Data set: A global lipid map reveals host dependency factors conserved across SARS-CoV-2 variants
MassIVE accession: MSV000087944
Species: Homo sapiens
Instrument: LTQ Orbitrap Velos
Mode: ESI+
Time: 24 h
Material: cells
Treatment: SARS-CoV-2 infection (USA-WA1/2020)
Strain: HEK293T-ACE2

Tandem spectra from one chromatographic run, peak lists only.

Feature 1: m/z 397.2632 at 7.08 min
peak 107.106 / 15; peak 165.122 / 3; peak 186.908 / 11; peak 208.947 / 2; peak 271.066 / 91; peak 283.235 / 3; peak 309.380 / 5; peak 317.239 / 100; peak 336.264 / 2; peak 337.335 / 5; peak 351.311 / 10; peak 361.296 / 8; peak 379.250 / 36; peak 380.343 / 5

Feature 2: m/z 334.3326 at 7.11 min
peak 97.123 / 13; peak 101.028 / 5; peak 111.110 / 12; peak 142.907 / 5; peak 149.105 / 5; peak 150.153 / 7; peak 165.145 / 7; peak 235.132 / 5; peak 238.226 / 6; peak 240.198 / 9; peak 274.323 / 10; peak 289.267 / 7; peak 316.241 / 35; peak 317.276 / 100

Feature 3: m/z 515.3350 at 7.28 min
peak 104.107 / 54; peak 135.081 / 3; peak 184.074 / 100; peak 258.112 / 2; peak 258.280 / 20; peak 277.163 / 7; peak 295.174 / 36; peak 332.320 / 4; peak 497.376 / 11

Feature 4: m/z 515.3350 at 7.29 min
peak 184.037 / 21; peak 295.127 / 100; peak 455.371 / 3; peak 457.071 / 21; peak 497.389 / 59; peak 498.316 / 3

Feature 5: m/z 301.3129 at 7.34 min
peak 269.293 / 48; peak 270.285 / 100; peak 283.299 / 12; peak 284.295 / 31

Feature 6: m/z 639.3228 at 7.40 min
peak 339.125 / 48; peak 369.173 / 10; peak 433.131 / 4; peak 583.221 / 18; peak 595.373 / 14; peak 611.320 / 100; peak 621.407 / 6

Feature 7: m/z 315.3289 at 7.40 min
peak 268.265 / 12; peak 269.268 / 86; peak 270.271 / 20; peak 315.329 / 100

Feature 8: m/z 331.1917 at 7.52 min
peak 135.057 / 2; peak 148.959 / 27; peak 166.989 / 23; peak 191.161 / 3; peak 219.205 / 2; peak 229.243 / 2; peak 230.872 / 35; peak 249.028 / 100; peak 269.292 / 57; peak 270.278 / 65; peak 287.201 / 4; peak 295.235 / 4; peak 313.186 / 16; peak 314.108 / 3

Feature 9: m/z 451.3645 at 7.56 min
peak 132.993 / 46; peak 177.057 / 31; peak 221.093 / 8; peak 257.158 / 56; peak 265.149 / 9; peak 283.115 / 100; peak 301.124 / 34; peak 363.254 / 19; peak 391.264 / 8; peak 405.258 / 7; peak 407.334 / 14; peak 415.253 / 12; peak 432.440 / 10; peak 433.354 / 64

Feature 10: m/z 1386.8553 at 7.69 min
peak 439.191 / 8; peak 457.219 / 14; peak 667.337 / 15; peak 685.439 / 23; peak 895.548 / 15; peak 913.427 / 30; peak 1041.581 / 10; peak 1123.632 / 13; peak 1141.596 / 31; peak 1241.592 / 10; peak 1269.463 / 23; peak 1351.640 / 49; peak 1369.086 / 68; peak 1369.838 / 100

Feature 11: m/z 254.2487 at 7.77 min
peak 95.078 / 15; peak 100.136 / 88; peak 136.134 / 14; peak 137.164 / 18; peak 155.130 / 16; peak 168.051 / 17; peak 179.077 / 20; peak 193.211 / 14; peak 194.221 / 15; peak 196.241 / 16; peak 212.106 / 33; peak 219.160 / 17; peak 236.090 / 100; peak 237.172 / 45

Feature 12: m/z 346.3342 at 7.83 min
peak 95.081 / 13; peak 97.106 / 10; peak 111.111 / 10; peak 121.069 / 25; peak 135.061 / 39; peak 136.127 / 11; peak 149.191 / 14; peak 163.159 / 9; peak 172.120 / 9; peak 254.258 / 70; peak 271.319 / 13; peak 272.269 / 100; peak 328.271 / 17; peak 329.157 / 10

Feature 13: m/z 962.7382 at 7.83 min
peak 231.139 / 63; peak 233.144 / 34; peak 289.152 / 39; peak 291.189 / 27; peak 347.313 / 28; peak 349.235 / 17; peak 405.254 / 20; peak 407.290 / 19; peak 425.359 / 18; peak 463.262 / 16; peak 523.369 / 13; peak 943.960 / 33; peak 944.879 / 100; peak 945.681 / 83

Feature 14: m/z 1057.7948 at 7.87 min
peak 104.107 / 49; peak 184.074 / 70; peak 258.111 / 2; peak 511.391 / 15; peak 529.402 / 100

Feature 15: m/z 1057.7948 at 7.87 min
peak 511.429 / 16; peak 529.394 / 100; peak 543.522 / 6; peak 632.445 / 25

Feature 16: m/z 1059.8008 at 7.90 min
peak 104.107 / 72; peak 105.111 / 12; peak 184.074 / 100; peak 185.078 / 18; peak 186.079 / 6; peak 258.112 / 3; peak 511.391 / 8; peak 512.394 / 11; peak 513.397 / 7; peak 529.401 / 49; peak 530.405 / 74; peak 531.407 / 46

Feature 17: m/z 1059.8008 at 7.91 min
peak 511.407 / 12; peak 512.389 / 15; peak 513.443 / 6; peak 529.406 / 75; peak 530.430 / 100; peak 531.414 / 41; peak 543.427 / 4; peak 544.443 / 6; peak 545.457 / 2; peak 632.436 / 14; peak 633.501 / 27; peak 634.522 / 12

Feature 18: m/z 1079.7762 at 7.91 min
peak 104.107 / 63; peak 146.982 / 3; peak 492.310 / 100; peak 551.383 / 51

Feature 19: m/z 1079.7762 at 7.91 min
peak 492.307 / 24; peak 543.402 / 6; peak 550.733 / 12; peak 551.410 / 100; peak 552.336 / 2; peak 632.506 / 6

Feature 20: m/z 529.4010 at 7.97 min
peak 104.107 / 46; peak 105.111 / 12; peak 184.074 / 100; peak 185.078 / 23; peak 258.111 / 3; peak 347.338 / 3; peak 512.394 / 11

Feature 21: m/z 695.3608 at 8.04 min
peak 183.985 / 21; peak 477.171 / 23; peak 563.356 / 24; peak 619.510 / 20; peak 634.459 / 46; peak 635.520 / 23; peak 637.355 / 33; peak 638.343 / 32; peak 639.466 / 33; peak 656.883 / 30; peak 663.331 / 37; peak 676.666 / 84; peak 677.601 / 100; peak 686.823 / 21

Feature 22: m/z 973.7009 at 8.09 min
peak 346.309 / 15; peak 469.340 / 19; peak 486.391 / 8; peak 487.365 / 100

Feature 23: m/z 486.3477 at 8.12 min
peak 345.371 / 58; peak 346.338 / 27; peak 425.329 / 4; peak 435.397 / 2; peak 467.425 / 13; peak 468.339 / 100; peak 469.353 / 91

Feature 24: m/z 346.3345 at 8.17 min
peak 93.107 / 18; peak 95.127 / 30; peak 123.101 / 13; peak 130.150 / 11; peak 135.139 / 42; peak 149.167 / 23; peak 172.219 / 14; peak 175.195 / 12; peak 195.202 / 15; peak 254.315 / 57; peak 272.293 / 100; peak 310.336 / 13; peak 328.336 / 69; peak 329.193 / 12

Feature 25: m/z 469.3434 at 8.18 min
peak 154.940 / 2; peak 272.268 / 7; peak 315.235 / 11; peak 346.413 / 3; peak 365.140 / 4; peak 381.319 / 2; peak 413.024 / 14; peak 426.228 / 100; peak 450.334 / 7; peak 451.340 / 20; peak 452.341 / 4

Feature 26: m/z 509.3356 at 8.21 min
peak 448.288 / 97; peak 453.285 / 4; peak 466.279 / 100; peak 473.350 / 2; peak 491.315 / 23

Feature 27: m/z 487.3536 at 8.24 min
peak 346.403 / 8; peak 347.359 / 35; peak 427.406 / 4; peak 468.766 / 2; peak 469.480 / 21; peak 470.374 / 100; peak 471.414 / 3

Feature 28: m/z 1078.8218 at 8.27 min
peak 231.130 / 48; peak 233.209 / 14; peak 289.272 / 20; peak 291.176 / 15; peak 347.102 / 17; peak 367.065 / 13; peak 462.005 / 12; peak 523.233 / 11; peak 592.648 / 13; peak 715.324 / 13; peak 1004.698 / 14; peak 1060.047 / 18; peak 1060.953 / 100; peak 1061.923 / 61

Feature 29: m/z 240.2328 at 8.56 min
peak 100.121 / 89; peak 123.105 / 13; peak 141.076 / 18; peak 152.133 / 21; peak 155.129 / 17; peak 164.170 / 13; peak 168.209 / 18; peak 180.226 / 44; peak 181.173 / 12; peak 183.235 / 17; peak 194.200 / 34; peak 208.251 / 12; peak 222.224 / 100; peak 223.162 / 57

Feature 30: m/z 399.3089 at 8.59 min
peak 193.121 / 3; peak 267.068 / 4; peak 273.236 / 4; peak 279.219 / 3; peak 299.202 / 13; peak 305.332 / 5; peak 311.324 / 3; peak 321.384 / 3; peak 339.351 / 7; peak 353.317 / 10; peak 363.394 / 7; peak 381.288 / 34; peak 382.245 / 4; peak 399.313 / 100

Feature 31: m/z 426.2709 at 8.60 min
peak 105.070 / 100; peak 106.074 / 71; peak 107.077 / 10; peak 226.132 / 4; peak 227.134 / 3; peak 253.149 / 3; peak 265.253 / 3; peak 283.262 / 3; peak 302.163 / 4; peak 303.166 / 5; peak 330.195 / 4; peak 331.198 / 7; peak 367.285 / 9; peak 399.313 / 2

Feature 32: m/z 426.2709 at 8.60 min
peak 105.091 / 12; peak 106.131 / 9; peak 225.100 / 15; peak 226.128 / 40; peak 227.111 / 22; peak 301.209 / 16; peak 302.174 / 83; peak 303.148 / 100; peak 330.217 / 5; peak 331.179 / 11; peak 367.288 / 3; peak 408.326 / 4; peak 409.257 / 4

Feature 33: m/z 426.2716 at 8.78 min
peak 105.093 / 8; peak 225.101 / 15; peak 226.168 / 34; peak 227.164 / 20; peak 296.241 / 8; peak 301.250 / 17; peak 302.145 / 68; peak 303.134 / 100; peak 331.198 / 12; peak 366.147 / 20; peak 381.342 / 20; peak 390.104 / 8; peak 408.222 / 77; peak 409.285 / 75

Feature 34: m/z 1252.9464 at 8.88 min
peak 289.193 / 100; peak 349.117 / 68; peak 404.964 / 48; peak 407.209 / 42; peak 465.190 / 40; peak 483.371 / 34; peak 523.314 / 42; peak 657.362 / 45; peak 697.052 / 28; peak 753.485 / 32; peak 856.580 / 32; peak 1044.577 / 37; peak 1234.357 / 99; peak 1235.256 / 66

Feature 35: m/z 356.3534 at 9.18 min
peak 111.118 / 7; peak 212.205 / 6; peak 268.200 / 6; peak 295.266 / 18; peak 296.180 / 83; peak 297.183 / 8; peak 298.275 / 10; peak 310.359 / 27; peak 311.258 / 24; peak 320.289 / 12; peak 321.181 / 6; peak 324.253 / 7; peak 338.267 / 100; peak 339.350 / 29

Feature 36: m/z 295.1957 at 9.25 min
peak 109.102 / 1; peak 111.081 / 1; peak 123.081 / 1; peak 123.118 / 1; peak 135.081 / 1; peak 137.097 / 1; peak 149.133 / 2; peak 191.180 / 1; peak 207.100 / 1; peak 277.217 / 1; peak 295.196 / 100

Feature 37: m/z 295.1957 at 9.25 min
peak 109.110 / 6; peak 123.060 / 12; peak 137.166 / 8; peak 149.061 / 11; peak 177.120 / 7; peak 179.197 / 7; peak 193.184 / 9; peak 207.066 / 7; peak 219.177 / 8; peak 235.223 / 12; peak 237.271 / 13; peak 259.087 / 16; peak 277.156 / 100; peak 278.163 / 8

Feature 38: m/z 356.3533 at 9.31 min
peak 194.215 / 5; peak 292.189 / 7; peak 295.202 / 18; peak 296.220 / 100; peak 297.282 / 14; peak 310.362 / 7; peak 311.232 / 11; peak 314.004 / 7; peak 315.200 / 6; peak 320.320 / 6; peak 321.073 / 6; peak 338.273 / 77; peak 339.255 / 20; peak 356.350 / 88

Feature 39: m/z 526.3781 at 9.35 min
peak 184.004 / 29; peak 185.015 / 11; peak 186.040 / 6; peak 506.431 / 3; peak 507.417 / 20; peak 508.407 / 100

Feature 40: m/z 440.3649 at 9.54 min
peak 292.236 / 5; peak 352.113 / 7; peak 366.264 / 5; peak 368.271 / 5; peak 376.453 / 5; peak 380.313 / 17; peak 381.302 / 6; peak 382.282 / 6; peak 394.438 / 8; peak 395.346 / 15; peak 404.322 / 10; peak 405.290 / 5; peak 422.277 / 100; peak 423.291 / 32

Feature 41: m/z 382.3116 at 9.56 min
peak 133.098 / 6; peak 173.199 / 5; peak 266.288 / 7; peak 300.247 / 100; peak 304.223 / 5; peak 322.208 / 36; peak 323.277 / 7; peak 336.170 / 10; peak 340.231 / 6; peak 341.033 / 5; peak 346.380 / 17; peak 350.265 / 5; peak 364.258 / 81; peak 365.391 / 17

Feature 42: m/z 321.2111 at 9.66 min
peak 151.192 / 7; peak 191.196 / 5; peak 195.130 / 13; peak 205.252 / 5; peak 245.044 / 8; peak 261.236 / 11; peak 263.283 / 15; peak 265.310 / 7; peak 275.347 / 6; peak 279.162 / 6; peak 285.266 / 15; peak 302.220 / 7; peak 303.241 / 100; peak 304.214 / 10

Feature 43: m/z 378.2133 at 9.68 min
peak 97.060 / 6; peak 113.116 / 6; peak 115.123 / 7; peak 123.123 / 10; peak 152.101 / 5; peak 237.981 / 6; peak 262.161 / 7; peak 290.232 / 7; peak 318.283 / 9; peak 320.344 / 8; peak 336.221 / 5; peak 359.715 / 15; peak 360.412 / 100; peak 361.344 / 10

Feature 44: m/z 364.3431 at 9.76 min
peak 149.124 / 2; peak 248.158 / 2; peak 271.253 / 5; peak 272.283 / 17; peak 290.268 / 12; peak 304.277 / 3; peak 305.228 / 3; peak 345.380 / 8; peak 346.326 / 31; peak 347.326 / 100

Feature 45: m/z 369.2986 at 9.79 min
peak 137.151 / 14; peak 237.035 / 19; peak 263.190 / 30; peak 281.224 / 19; peak 295.151 / 22; peak 307.228 / 47; peak 309.250 / 58; peak 311.142 / 15; peak 323.215 / 21; peak 326.975 / 20; peak 333.237 / 21; peak 350.203 / 24; peak 351.234 / 100; peak 352.279 / 14

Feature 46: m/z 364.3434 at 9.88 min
peak 148.992 / 4; peak 205.128 / 3; peak 233.258 / 3; peak 253.316 / 4; peak 271.311 / 10; peak 272.259 / 44; peak 290.199 / 39; peak 305.282 / 7; peak 306.303 / 3; peak 308.127 / 3; peak 328.325 / 4; peak 345.361 / 18; peak 346.345 / 52; peak 347.312 / 100

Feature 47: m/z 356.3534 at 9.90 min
peak 139.152 / 5; peak 225.149 / 6; peak 226.274 / 9; peak 268.336 / 6; peak 285.232 / 8; peak 292.265 / 6; peak 296.155 / 28; peak 297.212 / 14; peak 311.255 / 15; peak 313.883 / 7; peak 320.347 / 9; peak 321.212 / 13; peak 338.289 / 100; peak 339.310 / 30

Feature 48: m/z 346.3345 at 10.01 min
peak 81.112 / 6; peak 95.110 / 7; peak 109.138 / 4; peak 121.101 / 13; peak 135.089 / 14; peak 136.113 / 5; peak 149.132 / 8; peak 150.120 / 4; peak 253.294 / 17; peak 254.300 / 47; peak 270.317 / 6; peak 272.314 / 100; peak 290.275 / 11; peak 328.322 / 10

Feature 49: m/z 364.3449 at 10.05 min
peak 253.263 / 4; peak 254.269 / 12; peak 255.319 / 22; peak 271.340 / 6; peak 272.326 / 42; peak 273.284 / 100; peak 277.280 / 3; peak 290.293 / 16; peak 291.277 / 70; peak 305.274 / 5; peak 329.275 / 4; peak 345.407 / 4; peak 346.359 / 23; peak 347.337 / 79

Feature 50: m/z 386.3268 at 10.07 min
peak 181.054 / 8; peak 183.133 / 7; peak 195.083 / 5; peak 253.090 / 4; peak 255.107 / 22; peak 297.108 / 6; peak 325.362 / 76; peak 326.346 / 100; peak 327.294 / 6; peak 329.269 / 6; peak 331.302 / 4; peak 368.695 / 4; peak 369.338 / 22; peak 386.331 / 73

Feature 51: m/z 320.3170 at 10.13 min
peak 95.086 / 83; peak 97.064 / 50; peak 99.044 / 85; peak 123.080 / 85; peak 137.131 / 54; peak 148.046 / 54; peak 185.135 / 62; peak 255.134 / 59; peak 302.212 / 100; peak 305.099 / 53

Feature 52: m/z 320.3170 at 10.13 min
peak 109.148 / 9; peak 123.121 / 6; peak 169.182 / 12; peak 233.170 / 6; peak 246.186 / 8; peak 249.235 / 8; peak 257.252 / 10; peak 260.280 / 19; peak 262.180 / 8; peak 274.208 / 11; peak 284.036 / 9; peak 285.208 / 9; peak 302.148 / 74; peak 303.309 / 100

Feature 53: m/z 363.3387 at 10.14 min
peak 141.022 / 4; peak 148.991 / 15; peak 205.006 / 14; peak 247.110 / 7; peak 251.298 / 3; peak 252.314 / 6; peak 253.261 / 23; peak 270.291 / 24; peak 271.285 / 100; peak 289.215 / 87; peak 307.129 / 4; peak 327.333 / 3; peak 344.400 / 14; peak 345.313 / 61

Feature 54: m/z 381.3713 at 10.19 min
peak 123.080 / 4; peak 137.150 / 6; peak 209.000 / 3; peak 210.221 / 20; peak 233.224 / 4; peak 279.298 / 3; peak 292.268 / 24; peak 293.139 / 4; peak 321.298 / 10; peak 323.242 / 3; peak 335.314 / 6; peak 345.324 / 15; peak 363.292 / 100; peak 364.445 / 5

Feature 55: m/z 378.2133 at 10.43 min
peak 264.212 / 6; peak 282.273 / 8; peak 290.234 / 12; peak 315.245 / 7; peak 316.336 / 6; peak 318.224 / 13; peak 320.167 / 9; peak 336.222 / 9; peak 342.242 / 8; peak 350.329 / 6; peak 359.232 / 7; peak 360.273 / 100; peak 361.400 / 19; peak 369.660 / 7

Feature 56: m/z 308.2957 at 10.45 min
peak 128.127 / 28; peak 142.100 / 42; peak 156.115 / 42; peak 170.052 / 35; peak 171.112 / 30; peak 184.132 / 30; peak 198.158 / 29; peak 212.102 / 28; peak 226.272 / 29; peak 238.278 / 30; peak 245.270 / 51; peak 252.215 / 28; peak 263.281 / 36; peak 290.189 / 100

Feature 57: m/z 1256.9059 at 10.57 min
peak 309.040 / 7; peak 341.252 / 13; peak 353.036 / 8; peak 385.207 / 14; peak 397.157 / 5; peak 485.175 / 6; peak 573.265 / 5; peak 617.429 / 6; peak 987.607 / 7; peak 1151.694 / 8; peak 1195.971 / 6; peak 1238.295 / 18; peak 1239.262 / 71; peak 1239.871 / 100

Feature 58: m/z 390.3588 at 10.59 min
peak 121.155 / 6; peak 151.038 / 17; peak 169.141 / 13; peak 281.193 / 8; peak 291.270 / 7; peak 313.125 / 8; peak 330.265 / 9; peak 331.245 / 10; peak 333.373 / 6; peak 346.309 / 9; peak 354.397 / 6; peak 362.272 / 6; peak 372.270 / 100; peak 373.327 / 15

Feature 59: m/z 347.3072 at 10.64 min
peak 123.142 / 3; peak 151.175 / 2; peak 191.143 / 3; peak 283.230 / 20; peak 284.245 / 22; peak 285.239 / 100; peak 286.987 / 4; peak 289.248 / 2; peak 291.094 / 3; peak 301.268 / 3; peak 311.233 / 3; peak 329.222 / 24; peak 330.265 / 3

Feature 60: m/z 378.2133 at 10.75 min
peak 123.102 / 4; peak 141.094 / 5; peak 264.265 / 4; peak 290.207 / 9; peak 315.255 / 6; peak 318.155 / 12; peak 320.310 / 8; peak 332.229 / 8; peak 333.409 / 4; peak 342.329 / 11; peak 346.320 / 4; peak 359.281 / 10; peak 360.302 / 100; peak 361.251 / 22

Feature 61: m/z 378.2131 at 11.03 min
peak 97.134 / 5; peak 100.085 / 86; peak 114.084 / 4; peak 122.962 / 11; peak 135.041 / 100; peak 206.189 / 4; peak 248.177 / 6; peak 265.328 / 4; peak 318.145 / 9; peak 342.345 / 4; peak 350.340 / 4; peak 359.401 / 8; peak 360.272 / 61; peak 361.330 / 17

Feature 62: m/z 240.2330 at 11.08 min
peak 136.077 / 39; peak 141.188 / 21; peak 150.174 / 36; peak 152.158 / 19; peak 154.194 / 14; peak 164.138 / 23; peak 166.192 / 15; peak 182.191 / 19; peak 183.201 / 17; peak 194.195 / 32; peak 198.250 / 23; peak 208.238 / 23; peak 222.161 / 100; peak 223.181 / 49

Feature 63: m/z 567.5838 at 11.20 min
peak 205.163 / 2; peak 277.242 / 5; peak 284.268 / 100; peak 284.938 / 6; peak 327.179 / 2; peak 365.302 / 3; peak 435.268 / 2; peak 493.372 / 5; peak 507.476 / 8; peak 521.563 / 8; peak 524.410 / 2; peak 531.531 / 7; peak 549.465 / 34; peak 550.338 / 13

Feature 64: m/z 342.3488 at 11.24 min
peak 95.085 / 82; peak 96.089 / 86; peak 97.101 / 91; peak 97.948 / 43; peak 109.101 / 51; peak 123.081 / 62; peak 123.117 / 87; peak 160.060 / 48; peak 175.120 / 40; peak 266.176 / 42; peak 324.129 / 43; peak 324.180 / 100; peak 324.217 / 71

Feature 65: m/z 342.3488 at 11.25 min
peak 123.149 / 9; peak 137.113 / 11; peak 182.105 / 9; peak 209.119 / 7; peak 254.152 / 9; peak 268.152 / 8; peak 282.251 / 20; peak 296.301 / 10; peak 297.230 / 22; peak 300.283 / 7; peak 306.259 / 10; peak 314.269 / 8; peak 324.251 / 100; peak 325.338 / 38

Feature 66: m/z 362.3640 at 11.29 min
peak 97.052 / 17; peak 123.074 / 19; peak 224.286 / 24; peak 245.241 / 20; peak 252.156 / 14; peak 263.258 / 35; peak 266.254 / 18; peak 280.186 / 47; peak 302.247 / 22; peak 304.233 / 15; peak 307.091 / 29; peak 317.186 / 36; peak 344.302 / 100; peak 345.281 / 87

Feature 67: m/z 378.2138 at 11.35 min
peak 99.113 / 6; peak 134.977 / 32; peak 139.132 / 7; peak 149.134 / 8; peak 183.092 / 6; peak 290.336 / 9; peak 318.273 / 17; peak 320.247 / 9; peak 328.396 / 9; peak 336.338 / 9; peak 342.414 / 12; peak 359.410 / 18; peak 360.307 / 100; peak 361.318 / 21

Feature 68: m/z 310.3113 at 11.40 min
peak 114.048 / 55; peak 128.104 / 74; peak 142.094 / 93; peak 156.073 / 100; peak 170.174 / 69; peak 184.178 / 54; peak 198.182 / 62; peak 212.146 / 57; peak 226.218 / 51; peak 240.231 / 61; peak 247.201 / 78; peak 248.202 / 23; peak 254.268 / 59; peak 265.272 / 42

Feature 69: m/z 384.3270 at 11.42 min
peak 149.098 / 14; peak 175.209 / 11; peak 254.240 / 13; peak 257.239 / 32; peak 259.286 / 17; peak 285.330 / 10; peak 302.243 / 63; peak 323.104 / 20; peak 324.207 / 98; peak 339.210 / 23; peak 348.308 / 11; peak 366.262 / 100; peak 367.333 / 29; peak 384.329 / 49

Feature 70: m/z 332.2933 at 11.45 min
peak 240.270 / 1; peak 332.294 / 100

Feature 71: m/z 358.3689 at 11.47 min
peak 109.146 / 8; peak 113.067 / 8; peak 186.003 / 9; peak 270.200 / 14; peak 295.231 / 17; peak 296.336 / 18; peak 298.250 / 13; peak 300.331 / 10; peak 313.119 / 45; peak 314.816 / 11; peak 322.207 / 10; peak 326.371 / 19; peak 340.265 / 100; peak 341.205 / 62

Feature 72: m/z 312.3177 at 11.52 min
peak 114.134 / 35; peak 128.123 / 32; peak 142.180 / 43; peak 143.092 / 31; peak 156.167 / 43; peak 157.154 / 44; peak 170.202 / 36; peak 184.227 / 28; peak 185.176 / 33; peak 198.195 / 33; peak 227.232 / 42; peak 241.279 / 52; peak 248.271 / 100; peak 255.294 / 48

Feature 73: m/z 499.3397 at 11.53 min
peak 95.086 / 72; peak 109.102 / 91; peak 123.043 / 100; peak 137.097 / 64; peak 163.150 / 70; peak 195.101 / 67; peak 223.096 / 81; peak 253.143 / 80; peak 293.137 / 68; peak 309.170 / 69; peak 311.305 / 71; peak 367.213 / 65; peak 425.220 / 64; peak 439.270 / 65

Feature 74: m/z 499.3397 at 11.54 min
peak 249.164 / 12; peak 253.111 / 13; peak 309.186 / 14; peak 311.151 / 18; peak 323.215 / 14; peak 351.174 / 13; peak 367.214 / 14; peak 369.258 / 22; peak 411.215 / 13; peak 425.293 / 25; peak 439.305 / 36; peak 441.304 / 24; peak 481.349 / 100; peak 482.408 / 35

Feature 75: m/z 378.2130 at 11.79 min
peak 99.063 / 10; peak 123.067 / 8; peak 135.116 / 9; peak 139.132 / 6; peak 279.229 / 7; peak 304.236 / 7; peak 317.294 / 9; peak 318.338 / 12; peak 320.241 / 13; peak 332.289 / 10; peak 336.325 / 6; peak 342.294 / 10; peak 360.236 / 100; peak 361.259 / 18

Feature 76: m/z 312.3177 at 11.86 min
peak 311.258 / 3; peak 311.315 / 100; peak 311.342 / 1; peak 311.368 / 2; peak 312.179 / 1; peak 312.271 / 13; peak 312.319 / 27

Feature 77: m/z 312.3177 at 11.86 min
peak 114.104 / 44; peak 142.093 / 64; peak 143.133 / 53; peak 156.126 / 50; peak 157.084 / 58; peak 170.122 / 44; peak 171.113 / 46; peak 184.185 / 36; peak 185.179 / 51; peak 227.162 / 58; peak 241.277 / 58; peak 248.203 / 100; peak 255.212 / 66; peak 266.223 / 43

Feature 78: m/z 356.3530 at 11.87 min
peak 123.143 / 7; peak 135.122 / 8; peak 268.092 / 7; peak 296.280 / 21; peak 297.133 / 7; peak 299.076 / 7; peak 310.281 / 13; peak 311.247 / 11; peak 320.257 / 8; peak 321.228 / 8; peak 324.355 / 7; peak 338.318 / 100; peak 339.200 / 39; peak 356.350 / 54

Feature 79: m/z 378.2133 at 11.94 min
peak 135.094 / 7; peak 149.152 / 6; peak 280.194 / 6; peak 290.252 / 8; peak 315.125 / 10; peak 318.207 / 23; peak 332.371 / 9; peak 333.313 / 8; peak 336.374 / 7; peak 342.285 / 16; peak 350.273 / 13; peak 359.414 / 12; peak 360.317 / 100; peak 361.254 / 13

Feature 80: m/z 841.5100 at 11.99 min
peak 184.031 / 2; peak 581.468 / 100; peak 637.572 / 3; peak 703.611 / 3; peak 711.524 / 5; peak 753.561 / 4; peak 779.804 / 3; peak 780.957 / 3; peak 781.650 / 6; peak 797.728 / 4; peak 805.788 / 3; peak 822.834 / 8; peak 823.661 / 29; peak 824.731 / 3

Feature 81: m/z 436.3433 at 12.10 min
peak 279.147 / 2; peak 376.334 / 3; peak 391.265 / 100; peak 400.311 / 2; peak 418.356 / 17; peak 419.366 / 4

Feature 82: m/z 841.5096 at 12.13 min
peak 479.169 / 3; peak 483.261 / 3; peak 581.435 / 100; peak 629.669 / 3; peak 709.515 / 3; peak 753.425 / 5; peak 767.675 / 4; peak 781.634 / 12; peak 783.101 / 2; peak 797.661 / 3; peak 805.470 / 5; peak 823.353 / 30; peak 824.085 / 6; peak 824.707 / 3

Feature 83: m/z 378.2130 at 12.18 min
peak 99.126 / 8; peak 115.119 / 9; peak 135.176 / 6; peak 290.190 / 12; peak 300.100 / 6; peak 304.325 / 8; peak 318.272 / 14; peak 319.242 / 6; peak 320.301 / 9; peak 335.983 / 8; peak 342.303 / 7; peak 350.316 / 5; peak 360.212 / 100; peak 361.402 / 10

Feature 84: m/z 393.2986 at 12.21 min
peak 281.160 / 24; peak 282.206 / 3; peak 393.304 / 100

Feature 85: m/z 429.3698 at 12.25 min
peak 123.058 / 17; peak 209.111 / 10; peak 239.192 / 13; peak 281.290 / 11; peak 299.158 / 11; peak 324.223 / 10; peak 341.019 / 28; peak 342.188 / 10; peak 355.041 / 14; peak 369.227 / 15; peak 373.407 / 10; peak 395.261 / 16; peak 411.282 / 100; peak 412.228 / 22

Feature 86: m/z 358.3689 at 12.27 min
peak 226.207 / 8; peak 247.295 / 10; peak 257.808 / 8; peak 260.096 / 7; peak 295.262 / 13; peak 298.196 / 14; peak 302.292 / 7; peak 313.215 / 15; peak 314.315 / 9; peak 323.290 / 14; peak 325.224 / 9; peak 339.348 / 17; peak 340.305 / 100; peak 341.300 / 49

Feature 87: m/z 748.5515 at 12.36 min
peak 184.017 / 21; peak 729.778 / 14; peak 730.603 / 100

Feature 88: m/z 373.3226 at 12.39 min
peak 129.048 / 33; peak 130.052 / 25; peak 131.052 / 24; peak 147.016 / 20; peak 148.061 / 14; peak 149.004 / 12; peak 242.214 / 23; peak 243.209 / 39; peak 259.171 / 15; peak 260.164 / 79; peak 261.141 / 100; peak 311.261 / 12; peak 313.334 / 13; peak 355.217 / 60

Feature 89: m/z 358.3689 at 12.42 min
peak 81.112 / 5; peak 140.178 / 6; peak 260.289 / 6; peak 270.234 / 5; peak 296.284 / 10; peak 297.361 / 5; peak 298.205 / 8; peak 312.366 / 8; peak 313.216 / 9; peak 322.221 / 5; peak 323.296 / 12; peak 340.285 / 100; peak 341.231 / 38; peak 349.740 / 5

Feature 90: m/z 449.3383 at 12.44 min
peak 123.165 / 6; peak 151.097 / 3; peak 319.175 / 4; peak 347.310 / 4; peak 361.377 / 5; peak 375.329 / 4; peak 385.304 / 3; peak 387.430 / 3; peak 389.405 / 11; peak 391.369 / 12; peak 403.496 / 10; peak 413.320 / 13; peak 431.352 / 100; peak 432.304 / 6

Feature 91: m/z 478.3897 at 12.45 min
peak 123.119 / 10; peak 136.998 / 7; peak 295.199 / 10; peak 390.327 / 7; peak 391.234 / 12; peak 416.441 / 6; peak 418.316 / 15; peak 419.297 / 9; peak 420.378 / 9; peak 421.324 / 6; peak 442.381 / 14; peak 459.415 / 19; peak 460.383 / 100; peak 461.449 / 32
